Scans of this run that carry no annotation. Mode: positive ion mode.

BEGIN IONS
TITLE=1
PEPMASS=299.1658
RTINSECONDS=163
287.1558 14
286.1557 3
245.1332 3
231.1167 3
228.1059 3
185.1051 4
166.0886 4
157.1089 5
140.0816 3
136.0780 4
129.1042 3
121.0849 9
120.0817 100
115.0870 4
112.0884 7
103.0552 16
98.0606 3
93.0710 3
91.0544 4
86.0975 2
84.0448 4
70.0657 6
END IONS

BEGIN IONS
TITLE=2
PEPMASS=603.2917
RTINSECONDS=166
457.2187 4
429.2250 3
358.2214 17
357.2191 82
345.1390 3
344.1336 23
340.1933 4
339.2083 3
261.1662 5
260.1643 31
248.0814 3
247.0788 25
244.0972 3
228.1397 3
220.0869 4
219.0835 33
212.1503 6
211.1474 49
184.1552 10
183.1517 100
171.0787 20
148.0801 3
147.0782 59
136.0767 10
130.0511 12
129.1028 3
86.0974 4
70.0656 12
END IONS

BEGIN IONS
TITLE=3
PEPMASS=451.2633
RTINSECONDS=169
436.2378 10
408.2437 8
323.1519 12
305.1400 4
288.1154 3
277.1588 8
266.1289 9
250.1674 8
249.1639 37
249.1056 3
229.1215 3
226.1233 3
213.1638 2
185.1674 4
183.1162 3
175.1109 8
155.0944 6
137.0804 9
136.0776 100
129.1043 5
120.0807 2
119.0503 2
115.0887 2
110.0722 12
102.0564 3
86.0972 14
84.0442 3
72.0812 3
END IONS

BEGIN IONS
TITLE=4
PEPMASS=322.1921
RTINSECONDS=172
272.1413 3
253.1716 8
244.1335 2
227.1171 2
226.1219 4
218.1535 3
209.1026 4
185.1082 2
175.1226 4
170.0607 2
159.0947 3
147.1160 4
144.1050 2
136.0775 4
132.0802 2
130.1070 6
130.0863 5
129.1042 39
122.0890 2
121.0851 18
120.0823 100
110.0732 12
103.0555 15
86.0978 9
85.0851 2
84.0819 12
72.0812 3
70.0666 4
END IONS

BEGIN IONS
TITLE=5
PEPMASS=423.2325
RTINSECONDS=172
292.1343 4
275.1076 2
260.1654 2
258.0806 4
243.1391 9
242.1546 17
202.0899 5
197.1320 8
182.1033 2
181.1003 22
164.0736 2
147.0459 6
137.0808 9
136.0775 100
132.1035 6
119.0506 5
91.0555 3
END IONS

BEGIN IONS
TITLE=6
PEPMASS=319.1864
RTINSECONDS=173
244.1331 3
226.1236 6
224.1790 2
218.1527 4
209.0971 3
170.0621 3
157.0639 2
147.1144 5
136.0784 5
130.1062 3
130.0892 4
129.1037 28
121.0842 8
120.0820 100
115.0537 2
110.0710 4
104.0582 3
103.0553 18
86.0983 3
84.0820 13
END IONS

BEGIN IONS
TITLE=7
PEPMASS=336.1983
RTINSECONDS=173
255.1297 6
226.1205 4
199.0780 3
183.1548 3
175.0909 4
171.0665 4
170.0628 39
166.0885 13
160.0969 14
159.0945 100
144.0833 11
143.1191 15
142.0667 10
136.0773 15
132.0836 36
130.0672 24
129.1039 28
127.0881 3
121.0860 4
120.0827 32
119.0525 3
110.0726 13
104.0533 5
86.0977 8
84.0813 14
84.0472 4
72.0825 8
70.0661 4
END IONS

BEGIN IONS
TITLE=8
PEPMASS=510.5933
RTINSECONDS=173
493.2643 16
489.2888 13
488.2883 30
417.2564 16
380.1761 17
309.1356 20
304.1675 14
287.1429 12
269.1257 13
258.1135 13
252.1162 15
224.1189 15
213.1269 66
197.1301 13
195.0900 15
182.0845 20
175.1209 16
171.1528 14
169.1374 13
136.0773 100
132.1039 13
129.1044 40
120.0829 57
116.0718 13
110.0719 57
102.0570 16
86.0976 38
70.0673 17
END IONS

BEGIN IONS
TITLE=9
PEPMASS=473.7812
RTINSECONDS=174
399.2691 7
292.1349 8
275.1073 3
268.1725 7
257.1298 3
254.1544 3
240.1382 12
239.1543 8
239.1185 3
203.1423 6
202.0888 3
197.1326 11
181.1007 19
169.1366 20
147.0461 8
146.0946 3
137.0810 10
136.0775 100
132.1036 9
130.1064 3
129.1038 25
129.0684 3
119.0507 7
101.0723 3
91.0548 4
86.0975 5
84.0821 4
70.0667 3
END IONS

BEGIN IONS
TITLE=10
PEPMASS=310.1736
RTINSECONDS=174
301.1812 3
300.1780 15
245.1727 13
245.1316 10
244.1700 100
227.1405 4
226.1580 12
218.1417 5
217.1367 43
209.1333 5
181.1000 5
153.1043 4
148.1173 4
148.0787 3
147.1148 55
131.0905 3
130.0885 38
129.1041 30
125.0729 3
121.0856 3
120.0827 44
115.0883 4
110.0737 3
104.0545 25
103.0573 3
84.0822 17
70.0662 35
61.0121 7
END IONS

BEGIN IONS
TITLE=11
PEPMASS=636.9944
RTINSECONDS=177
472.2114 3
454.2031 2
422.2196 4
421.2173 15
385.1809 4
352.1839 3
351.1816 18
350.1782 100
332.1674 7
312.1251 6
288.1245 15
270.1130 2
256.1343 4
254.1265 3
253.1230 22
242.1188 2
235.1119 3
218.0886 3
217.0859 32
189.0907 9
186.0988 3
185.0956 29
171.0787 3
169.1002 5
166.0889 4
157.0997 14
141.1042 4
70.0669 4
END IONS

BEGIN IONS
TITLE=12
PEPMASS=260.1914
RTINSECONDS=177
254.1746 15
253.1713 100
236.1437 4
228.1838 8
211.1542 18
194.1228 11
186.1089 3
185.1069 36
183.1532 10
179.1223 3
169.1371 6
157.1361 4
157.1112 8
147.1153 5
143.0831 10
140.0846 3
138.0690 4
130.0888 14
129.1040 30
120.0830 7
115.0877 7
113.0716 3
112.0886 17
97.0772 3
86.0979 32
85.0861 3
84.0821 56
70.0665 17
END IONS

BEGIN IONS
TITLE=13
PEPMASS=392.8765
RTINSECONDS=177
377.2008 22
341.1893 9
313.1946 8
310.1827 24
293.1559 7
274.1591 9
266.1663 18
249.1390 7
248.1544 10
240.1339 9
233.1005 7
226.1592 30
226.1326 10
217.1370 14
182.1141 8
181.1362 7
168.1172 6
165.0579 7
155.0956 12
136.0777 24
130.1064 7
129.1043 89
120.0828 18
111.0758 6
110.0731 100
104.0542 7
84.0824 28
70.0668 15
END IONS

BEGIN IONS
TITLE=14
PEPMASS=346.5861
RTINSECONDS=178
341.2729 22
275.2127 10
271.2012 6
270.1976 43
254.1741 14
253.1716 100
231.1285 7
228.1814 10
227.1798 8
211.1544 19
199.1853 19
185.1066 23
183.1521 19
169.1365 6
159.0943 13
157.1356 28
157.1105 9
147.1148 21
130.0879 28
130.0670 11
129.1041 82
120.0826 9
115.0874 7
112.0882 17
110.0729 13
86.0977 54
84.0821 61
70.0670 15
END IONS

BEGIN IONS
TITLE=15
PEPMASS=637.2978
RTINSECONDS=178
637.2964 5
472.2155 3
422.2190 4
421.2184 15
385.1802 3
351.1814 22
350.1787 100
332.1669 6
312.1251 6
288.1256 15
270.1135 3
256.1348 6
254.1266 4
253.1241 28
242.1181 3
235.1125 3
218.0892 5
217.0863 44
189.0909 11
186.0984 4
185.0959 35
171.0792 4
169.1004 6
167.0855 3
166.0895 6
157.0999 16
141.1048 5
70.0663 6
END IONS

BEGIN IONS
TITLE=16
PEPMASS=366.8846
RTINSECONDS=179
355.2060 24
354.2213 14
285.1487 9
284.1454 50
272.1814 20
257.1533 9
256.1502 56
244.1710 33
226.1593 8
209.0971 6
208.1113 10
187.0903 10
181.1008 12
180.1161 7
175.0929 7
170.0635 9
160.0979 6
159.0946 49
147.1158 16
130.0880 10
130.0673 19
129.1043 100
127.0887 26
125.0729 29
104.0543 7
86.0977 9
84.0823 32
70.0666 15
END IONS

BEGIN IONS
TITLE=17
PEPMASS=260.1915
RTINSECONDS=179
254.1762 11
253.1713 100
238.1693 4
228.1856 12
211.1559 18
194.1229 7
185.1069 42
183.1529 12
169.1351 5
167.1558 4
167.0970 4
157.1361 4
157.1102 9
152.1101 5
147.1161 9
143.0813 4
141.1146 4
138.0690 5
130.0887 12
129.1042 37
115.0883 8
112.0882 21
98.0612 4
97.0780 4
86.0979 46
84.0821 67
72.0829 8
70.0668 25
END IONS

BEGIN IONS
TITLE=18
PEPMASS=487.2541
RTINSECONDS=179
408.2049 3
407.2011 12
404.2393 6
390.1748 13
387.2120 4
369.2003 3
310.1467 3
293.1212 6
292.1352 13
258.1653 3
247.1136 4
245.1332 3
240.1396 7
239.1557 6
226.1231 11
198.1272 3
182.0856 8
181.1009 13
165.0581 5
147.0467 12
137.0811 10
136.0782 100
129.1046 15
120.0825 8
119.0508 9
115.0881 4
110.0733 4
91.0556 4
END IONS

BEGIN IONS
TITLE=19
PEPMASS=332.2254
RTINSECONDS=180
256.1826 20
240.1585 9
239.1548 61
225.1752 28
199.1837 7
197.1318 14
185.1063 15
177.1217 11
174.1361 7
173.1316 100
169.1369 15
157.1125 7
156.0784 20
155.0817 6
136.0784 13
130.0894 7
129.1034 22
128.1091 25
120.0822 43
115.0881 11
112.0883 17
110.0734 30
103.0554 10
86.0979 82
84.0831 11
72.0828 7
71.0692 6
70.0661 25
END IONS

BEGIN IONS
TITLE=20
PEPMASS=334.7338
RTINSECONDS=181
263.1445 20
239.1540 12
235.1230 7
226.1236 17
226.0883 8
219.0854 9
209.0970 7
198.0913 11
183.1522 8
181.0655 10
177.1241 6
176.1215 34
173.1320 10
171.0791 15
169.1366 6
166.0640 8
156.0808 7
155.0850 10
129.1043 53
120.0825 30
111.0766 7
110.0732 100
101.0730 7
86.0982 39
84.0819 18
84.0457 17
83.0617 6
70.0665 24
END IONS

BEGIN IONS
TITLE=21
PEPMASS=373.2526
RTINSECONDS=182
244.1703 99
243.1409 11
242.1555 20
233.0999 20
226.1599 16
217.1375 36
214.1596 19
197.1339 48
196.1488 60
188.0746 16
185.0962 46
167.0849 100
152.1091 13
147.1157 49
141.0688 11
140.0735 12
132.1044 16
130.0888 20
129.1045 32
129.0679 14
122.0614 15
120.0826 23
104.0540 19
101.0728 16
86.0979 44
84.0822 11
84.0460 16
70.0665 27
END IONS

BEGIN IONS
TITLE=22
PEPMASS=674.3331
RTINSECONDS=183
661.3591 11
660.3622 29
643.3886 11
457.2238 14
429.2607 23
428.2599 100
411.2313 17
383.2123 13
344.1341 56
340.2103 12
339.2106 76
247.0789 35
242.1539 16
229.1586 10
228.1728 10
219.1205 11
219.0844 38
218.1183 75
216.1015 11
211.1483 58
201.0914 64
200.1067 53
198.1279 11
184.1560 11
183.1534 85
171.0797 21
129.1041 16
101.0718 11
END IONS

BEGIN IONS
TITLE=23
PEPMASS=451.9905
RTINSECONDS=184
383.1579 11
365.2035 9
310.1844 17
266.1687 13
252.1165 11
231.1282 14
226.1615 26
185.1687 14
182.0867 8
175.0921 10
171.1138 9
159.0947 21
158.0970 8
155.0873 14
147.0453 10
143.1213 10
137.0816 14
136.0780 75
129.1046 100
127.0896 11
120.0838 33
119.0506 9
110.0730 48
104.0538 19
86.0978 31
84.0824 23
84.0461 10
72.0822 9
END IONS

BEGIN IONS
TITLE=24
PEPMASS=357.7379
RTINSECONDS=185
355.2787 6
337.2661 5
294.1906 7
270.1877 8
252.1771 7
242.1910 11
228.1403 6
224.1796 16
214.1952 6
201.1281 8
200.1439 29
197.1698 11
183.1162 19
181.1010 7
166.0907 10
155.1207 24
141.1052 26
138.0943 8
136.0786 6
132.1053 13
130.1077 8
129.1045 100
120.0827 7
113.1099 7
110.0261 6
87.0554 5
86.0981 54
84.0826 23
END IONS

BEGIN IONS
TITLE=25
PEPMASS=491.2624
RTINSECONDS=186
265.1530 2
264.1480 17
263.1449 100
229.1230 7
227.1069 4
209.0970 5
202.1311 2
201.1277 18
199.1115 6
181.1017 5
166.0891 9
120.0831 4
102.0572 4
72.0816 3
70.0665 9
END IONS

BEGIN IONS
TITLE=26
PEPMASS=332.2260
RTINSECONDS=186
245.1931 4
201.1272 3
174.1334 6
173.1322 100
155.1202 2
143.1205 4
136.0777 3
132.1044 4
129.1041 6
128.1096 16
120.0833 10
120.0583 6
110.0710 4
87.0563 3
86.0977 48
84.0816 4
70.0648 3
END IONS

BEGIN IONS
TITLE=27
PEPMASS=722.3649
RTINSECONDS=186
678.3418 26
677.8392 26
630.2816 19
627.8147 16
627.3145 17
613.8138 20
613.3153 28
571.2682 16
570.7733 25
522.7465 15
522.2415 22
459.2075 19
372.1782 25
354.1632 17
334.1838 58
312.2017 17
276.1261 19
268.1719 18
258.1160 22
240.1784 20
215.1437 24
211.1481 23
191.1069 100
183.1529 48
155.0849 35
147.0785 18
136.0786 79
86.0967 15
END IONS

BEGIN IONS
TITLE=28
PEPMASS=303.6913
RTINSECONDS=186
287.1537 4
245.1925 3
201.1286 2
171.1193 4
155.1205 2
144.1236 7
143.1205 100
136.0766 2
132.1043 7
129.1031 8
121.0898 2
120.0830 30
112.0906 2
110.0719 3
103.0548 6
87.1005 5
86.0980 71
84.0834 5
END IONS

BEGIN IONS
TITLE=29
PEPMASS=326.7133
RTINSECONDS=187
310.2189 6
282.2232 5
245.1396 10
244.1348 100
227.1081 25
213.1646 41
211.1486 11
198.1315 5
197.1328 15
186.1710 7
185.1694 58
183.1530 10
170.1402 6
169.1371 71
148.0815 6
147.0793 89
130.0527 59
129.1051 7
126.0571 3
120.0828 6
115.0885 8
101.0727 5
98.0615 5
86.0979 45
84.0839 3
84.0462 10
72.0822 26
70.0667 57
END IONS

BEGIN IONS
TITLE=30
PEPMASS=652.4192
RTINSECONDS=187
652.4177 2
441.2632 3
440.2611 13
409.2910 5
381.2953 3
311.2243 3
310.2200 16
245.1374 13
244.1349 100
227.1077 4
213.1645 13
197.1327 10
185.1691 6
169.1373 15
147.0796 11
70.0665 3
END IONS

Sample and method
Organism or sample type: Mus musculus
Instrument: impact
Method: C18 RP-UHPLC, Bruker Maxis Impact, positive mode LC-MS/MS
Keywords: GNPS, Metabolomics, mus musculus
